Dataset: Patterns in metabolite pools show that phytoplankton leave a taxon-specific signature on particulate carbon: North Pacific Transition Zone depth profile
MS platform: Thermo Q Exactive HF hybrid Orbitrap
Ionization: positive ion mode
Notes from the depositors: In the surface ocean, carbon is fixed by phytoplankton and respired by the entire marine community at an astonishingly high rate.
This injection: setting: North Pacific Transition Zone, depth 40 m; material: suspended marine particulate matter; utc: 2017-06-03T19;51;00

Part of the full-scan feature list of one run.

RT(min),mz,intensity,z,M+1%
8.05,227.530,8.0e4,-,-
8.05,571.164,7.1e4,-,-
8.05,152.047,6.8e4,-,-
8.05,291.069,6.4e4,-,-
8.05,210.113,6.2e4,-,-
8.05,122.060,5.7e4,-,-
8.05,175.098,5.7e4,-,-
8.05,136.039,5.0e4,-,-
8.07,208.100,1.3e5,-,-
8.07,60.045,1.0e5,-,-
8.07,384.221,8.6e4,-,-
8.07,167.007,8.4e4,-,-
8.07,227.527,8.2e4,-,-
8.07,357.099,7.9e4,-,-
8.07,160.037,7.2e4,-,-
8.07,382.200,7.0e4,-,-
8.07,488.305,6.5e4,-,-
8.07,108.081,6.2e4,-,-
8.07,238.915,5.3e4,-,-
8.07,92.071,4.6e4,-,-
8.07,91.042,4.1e4,-,-
8.08,188.038,2.6e5,-,-
8.08,138.475,1.9e5,-,-
8.08,382.058,1.7e5,-,-
8.08,138.175,1.3e5,-,-
8.08,186.160,6.4e4,-,-
8.08,152.128,5.5e4,-,-
8.08,194.129,5.1e4,-,-
8.08,249.123,4.9e4,-,-
8.08,211.144,4.5e4,-,-
8.10,135.067,8.2e4,-,-
8.10,248.150,7.2e4,-,-
8.10,285.030,5.5e4,-,-
8.10,131.163,5.1e4,-,-
8.11,487.302,2.1e5,-,-
8.11,164.082,8.5e4,-,-
8.11,175.087,5.9e4,-,-
8.11,150.112,5.8e4,-,-
8.11,122.097,5.4e4,-,-
8.11,109.102,5.0e4,-,-
8.11,249.185,4.7e4,-,-
8.11,388.197,4.2e4,-,-
8.13,178.098,5.9e4,-,-
8.13,246.134,5.8e4,-,-
8.13,283.129,4.7e4,-,-
8.13,192.123,4.1e4,-,-
8.14,105.954,1.4e5,-,-
8.14,159.077,9.1e4,-,-
8.14,89.035,4.5e4,-,-
8.14,421.129,4.5e4,-,-
8.14,360.076,4.2e4,-,-
8.14,245.150,4.2e4,-,-
8.14,253.118,3.9e4,-,-
8.16,190.957,3.5e5,-,-
8.16,397.912,7.5e4,-,-
8.16,107.050,4.5e4,-,-
8.16,86.072,4.2e4,-,-
8.17,204.087,1.3e5,-,-
8.17,151.087,1.2e5,-,-
8.17,211.300,9.4e4,-,-
8.17,212.895,8.7e4,-,-
8.17,165.102,8.5e4,-,-
8.17,216.098,8.4e4,-,-
8.17,385.197,5.6e4,-,-
8.17,271.129,5.4e4,-,-
8.17,277.199,4.8e4,-,-
8.19,188.958,3.6e5,-,-
8.19,244.119,6.1e4,-,-
8.19,82.053,5.8e4,-,-
8.19,530.038,5.7e4,-,-
8.19,171.084,4.4e4,-,-
8.19,199.181,4.4e4,-,-
8.19,279.134,4.0e4,-,-
8.20,187.108,2.4e5,-,-
8.20,149.023,2.4e5,-,-
8.20,145.979,1.5e5,-,-
8.20,160.108,1.1e5,-,-
8.20,226.111,5.9e4,-,-
8.20,149.014,5.7e4,-,-
8.20,205.109,5.1e4,-,-
8.20,64.065,4.5e4,-,-
8.20,73.077,4.3e4,-,-
8.20,169.072,4.2e4,-,-
8.20,194.129,4.1e4,-,-
8.22,129.102,3.7e5,-,-
8.22,266.075,9.0e4,-,-
8.22,386.196,8.2e4,-,-
8.22,191.093,5.3e4,-,-
8.22,256.166,5.2e4,-,-
8.22,247.006,3.9e4,-,-
8.23,302.143,1.1e5,-,-
8.23,222.097,8.1e4,-,-
8.23,169.097,7.8e4,-,-
8.23,182.067,7.2e4,-,-
8.23,149.117,5.9e4,-,-
8.23,113.048,4.8e4,-,-
8.23,173.128,4.4e4,-,-
8.25,487.179,1.5e5,-,-
8.25,138.066,1.4e5,-,-
8.25,214.065,4.5e4,-,-
8.25,211.108,4.2e4,-,-
8.26,136.076,1.6e5,-,-
8.26,445.274,7.0e4,-,-
8.26,186.076,6.5e4,-,-
8.28,189.087,8.4e4,-,-
8.28,524.216,4.4e4,-,-
8.29,315.158,2.0e5,-,-
8.29,100.113,1.3e5,-,-
8.29,100.040,1.2e5,-,-
8.29,126.078,1.1e5,-,-
8.29,123.056,6.8e4,-,-
8.29,104.107,6.0e4,-,-
8.29,170.100,5.4e4,-,-
8.29,230.150,5.2e4,-,-
8.29,243.207,5.1e4,-,-
8.29,340.165,4.0e4,-,-
8.29,183.113,4.0e4,-,-
8.31,144.079,1.8e5,-,-
8.31,196.097,9.9e4,-,-
8.31,72.045,6.2e4,-,-
8.31,313.143,4.7e4,-,-
8.32,395.142,2.2e5,1,20
8.32,578.274,1.1e5,-,-
8.32,102.075,7.0e4,-,-
8.34,220.118,7.3e4,-,-
8.34,107.061,6.7e4,-,-
8.34,180.113,6.5e4,-,-
8.34,115.095,5.0e4,-,-
8.34,150.113,4.4e4,-,-
8.35,141.066,3.0e5,-,-
8.35,142.098,1.9e5,-,-
8.35,152.082,1.7e5,-,-
8.35,150.103,1.4e5,-,-
8.35,139.087,1.4e5,-,-
8.35,136.062,1.3e5,-,-
8.35,112.076,9.5e4,-,-
8.35,134.071,7.8e4,-,-
8.35,181.108,7.4e4,-,-
8.35,108.056,6.7e4,-,-
8.35,169.109,6.5e4,-,-
8.35,179.093,6.3e4,-,-
8.35,152.118,6.0e4,-,-
8.35,139.098,5.7e4,-,-
8.35,269.035,4.6e4,-,-
8.35,124.112,4.5e4,-,-
8.35,105.045,4.4e4,-,-
8.35,98.097,4.3e4,-,-
8.35,147.931,4.0e4,-,-
8.37,103.956,2.7e5,-,-
8.37,128.082,2.1e5,-,-
8.37,164.117,1.7e5,-,-
8.37,148.087,1.1e5,-,-
8.37,92.071,6.0e4,-,-
8.37,193.083,5.9e4,-,-
8.37,519.156,5.3e4,-,-
8.37,410.184,4.6e4,-,-
8.37,101.060,4.6e4,-,-
8.37,154.057,4.3e4,-,-
8.40,131.118,2.8e5,-,-
8.40,170.118,2.7e5,-,-
8.40,185.092,2.3e5,-,-
8.40,197.115,2.1e5,-,-
8.40,273.131,1.6e5,-,-
8.40,255.005,6.2e4,-,-
8.40,137.082,5.7e4,-,-
8.40,91.095,5.0e4,-,-
8.40,126.092,5.0e4,-,-
8.40,132.077,4.7e4,-,-
8.40,205.118,4.3e4,-,-
8.40,624.699,4.0e4,-,-
8.41,135.030,3.5e5,-,-
8.41,110.035,1.8e5,-,-
8.41,255.120,1.1e5,-,-
8.41,196.021,5.7e4,-,-
8.41,187.004,5.4e4,-,-
8.41,105.068,4.5e4,-,-
8.41,172.097,4.3e4,-,-
8.43,627.187,2.2e5,-,-
8.43,141.048,1.3e5,-,-
8.43,140.118,9.4e4,-,-
8.43,227.527,6.6e4,-,-
8.43,181.097,6.6e4,-,-
8.43,289.142,5.9e4,-,-
8.43,214.119,4.5e4,-,-
8.44,105.074,3.5e5,-,-
8.44,153.041,3.2e5,-,-
8.44,325.088,2.6e5,-,-
8.44,385.127,2.6e5,-,-
8.44,596.215,1.8e5,1,23
8.44,235.081,1.3e5,-,-
8.44,190.013,1.2e5,-,-
8.44,393.153,1.0e5,-,-
8.44,339.621,8.4e4,-,-
8.44,153.102,8.0e4,-,-
8.44,198.113,7.7e4,-,-
8.44,804.233,7.5e4,-,-
8.44,243.149,6.9e4,-,-
8.44,323.175,6.0e4,-,-
8.44,200.128,5.8e4,-,-
8.44,193.109,5.7e4,-,-
8.44,206.139,4.1e4,-,-
8.46,656.253,2.8e5,1,39
8.46,163.110,1.3e5,-,-
8.46,401.139,8.9e4,-,-
8.46,73.065,5.7e4,-,-
8.46,159.065,5.5e4,-,-
8.46,128.046,4.5e4,-,-
8.46,205.109,4.4e4,-,-
8.47,250.051,2.1e5,-,-
8.47,379.157,1.5e5,-,-
8.47,128.954,4.7e4,-,-
8.47,177.055,4.4e4,-,-
8.49,221.084,2.0e5,-,-
8.49,190.051,1.4e5,-,-
8.49,227.530,6.6e4,-,-
8.49,207.018,5.8e4,-,-
8.49,89.108,5.6e4,-,-
8.49,287.150,5.4e4,-,-
8.49,212.033,5.1e4,-,-
8.49,236.910,4.6e4,-,-
8.49,143.154,4.2e4,-,-
8.50,180.045,1.4e5,-,-
8.50,312.910,6.7e4,-,-
8.50,612.226,6.0e4,-,-
8.50,148.039,5.8e4,-,-
8.50,291.069,4.9e4,-,-
8.50,867.339,4.6e4,-,-
8.50,186.076,4.2e4,-,-
8.50,91.030,4.1e4,-,-
8.52,354.051,6.3e4,-,-
8.52,143.014,4.8e4,-,-
8.52,191.128,4.8e4,-,-
8.52,131.163,4.6e4,-,-
8.53,198.080,2.4e5,-,-
8.53,229.122,2.1e5,-,-
8.53,61.011,1.2e5,-,-
8.53,121.377,1.0e5,-,-
8.53,200.103,5.9e4,-,-
8.53,471.354,5.4e4,-,-
8.53,106.075,4.1e4,-,-
8.55,216.080,2.1e5,-,-
8.55,178.107,1.4e5,-,-
8.55,151.098,1.1e5,-,-
8.55,120.689,1.0e5,-,-
8.55,84.058,7.8e4,-,-
8.55,169.069,6.2e4,-,-
8.55,126.896,6.1e4,-,-
8.55,217.108,6.1e4,-,-
8.55,202.108,6.0e4,-,-
8.55,337.983,6.0e4,-,-
8.55,126.055,5.8e4,-,-
8.55,121.130,5.0e4,-,-
8.55,196.108,4.5e4,-,-
8.55,244.030,4.4e4,-,-
8.55,196.145,4.1e4,-,-
8.56,242.033,1.2e5,-,-
8.56,547.073,6.7e4,-,-
8.56,92.071,5.7e4,-,-
8.56,124.898,4.2e4,-,-
8.56,173.129,4.0e4,-,-
8.58,62.019,1.2e5,-,-
8.58,113.000,1.1e5,-,-
8.58,187.037,7.1e4,-,-
8.58,246.134,6.9e4,-,-
8.58,549.071,6.7e4,-,-
8.58,144.066,5.7e4,-,-
8.58,108.081,5.6e4,-,-
8.58,205.109,5.4e4,-,-
8.59,123.036,3.8e5,-,-
8.59,142.086,1.5e5,-,-
8.59,121.089,1.3e5,-,-
8.59,368.067,1.1e5,-,-
8.59,329.174,8.6e4,-,-
8.59,106.009,8.0e4,-,-
8.59,332.120,7.7e4,-,-
8.59,244.119,5.6e4,-,-
8.59,312.192,5.5e4,-,-
8.59,152.128,5.4e4,-,-
8.59,137.027,4.9e4,-,-
8.59,188.128,4.9e4,-,-
8.59,120.934,4.3e4,-,-
8.61,117.066,3.5e5,-,-
8.61,89.072,3.2e5,-,-
8.61,127.087,3.0e5,-,-
8.61,75.056,2.8e5,-,-
8.61,140.082,2.7e5,-,-
8.61,113.108,2.6e5,-,-
8.61,116.119,2.6e5,-,-
8.61,69.045,2.4e5,-,-
8.61,118.123,2.2e5,-,-
8.61,144.113,2.1e5,-,-
8.61,154.098,2.1e5,-,-
8.61,115.087,2.0e5,-,-
8.61,145.097,1.9e5,-,-
8.61,176.128,1.9e5,-,-
8.61,131.082,1.8e5,-,-
8.61,142.098,1.8e5,-,-
8.61,86.061,1.8e5,-,-
8.61,146.093,1.7e5,-,-
8.61,161.092,1.6e5,-,-
8.61,117.103,1.6e5,-,-
8.61,99.092,1.5e5,-,-
8.61,159.113,1.5e5,-,-
8.61,71.061,1.5e5,-,-
8.61,168.113,1.4e5,-,-
8.61,159.077,1.4e5,-,-
8.61,172.181,1.2e5,-,-
8.61,100.051,1.1e5,-,-
8.61,170.129,1.0e5,-,-
8.61,85.040,9.9e4,-,-
8.61,89.035,9.6e4,-,-
8.61,105.066,9.5e4,-,-
8.61,166.050,8.4e4,-,-
8.61,147.113,8.3e4,-,-
8.61,132.077,8.2e4,-,-
8.61,96.081,8.0e4,-,-
8.61,115.051,8.0e4,-,-
8.61,172.110,8.0e4,-,-
8.61,60.056,7.9e4,-,-
8.61,148.051,7.7e4,-,-
8.61,182.129,7.6e4,-,-
8.61,60.065,7.3e4,-,-
8.61,158.154,6.3e4,-,-
8.61,208.074,5.7e4,-,-
8.61,192.113,5.6e4,-,-
8.61,166.054,5.2e4,-,-
8.61,153.066,4.9e4,-,-
8.61,182.118,4.6e4,-,-
8.61,422.184,4.6e4,-,-
8.61,258.145,4.0e4,-,-
8.61,166.109,4.0e4,-,-
8.61,167.062,3.9e4,-,-
8.62,102.092,1.3e5,-,-
8.62,238.154,1.3e5,-,-
8.62,123.039,6.7e4,-,-
8.62,182.107,6.0e4,-,-
8.62,110.080,5.1e4,-,-
8.62,86.072,4.8e4,-,-
8.62,439.211,4.6e4,-,-
8.62,107.050,4.6e4,-,-
8.62,148.039,4.3e4,-,-
8.62,149.071,3.9e4,-,-
8.63,338.342,3.7e5,-,-
8.63,124.031,2.0e5,-,-
8.63,152.047,9.4e4,-,-
8.63,222.134,5.9e4,-,-
8.63,103.022,5.9e4,-,-
8.63,405.201,4.3e4,-,-
8.65,146.081,2.6e5,-,-
8.66,80.132,2.3e5,-,-
8.66,166.058,4.7e4,-,-
8.66,159.121,4.0e4,-,-
8.68,166.073,1.3e5,-,-
8.68,171.005,1.1e5,-,-
8.68,209.092,7.3e4,-,-
8.68,120.081,6.6e4,-,-
8.68,301.140,6.5e4,-,-
8.68,125.130,6.4e4,-,-
8.68,149.043,5.5e4,-,-
8.68,115.095,4.4e4,-,-
8.68,194.129,4.3e4,-,-
8.69,169.009,3.4e5,-,-
8.69,282.279,2.9e5,-,-
8.69,227.527,8.0e4,-,-
8.69,144.066,5.3e4,-,-
8.69,179.093,5.2e4,-,-
8.69,164.118,4.9e4,-,-
8.69,143.172,4.3e4,-,-
8.69,150.113,4.1e4,-,-
8.69,172.097,4.0e4,-,-
8.71,82.053,4.9e4,-,-
8.72,121.089,1.8e5,-,-
8.72,131.090,7.4e4,-,-
8.72,181.098,5.9e4,-,-
8.72,131.163,5.2e4,-,-
8.72,222.149,4.6e4,-,-
8.74,142.641,8.0e4,-,-
8.74,232.129,4.9e4,-,-
8.74,176.082,4.9e4,-,-
8.74,162.076,3.9e4,-,-
8.75,102.055,1.3e5,-,-
8.77,171.077,2.8e5,-,-
8.77,145.076,4.2e4,-,-
8.77,122.547,4.0e4,-,-
8.78,190.127,4.2e4,-,-
8.80,129.102,3.7e5,1,9
8.80,143.524,7.7e4,-,-
8.80,109.102,4.4e4,-,-
8.80,229.138,3.9e4,-,-
8.81,717.881,4.7e4,-,-
8.83,156.102,1.0e5,-,-
8.83,211.300,5.0e4,-,-
8.83,299.884,4.9e4,-,-
8.84,184.108,3.0e5,-,-
8.84,303.155,1.2e5,-,-
8.84,105.043,1.1e5,-,-
8.84,427.023,7.7e4,-,-
8.84,243.958,7.3e4,-,-
8.89,126.137,3.7e5,-,-
8.90,155.137,1.3e5,-,-
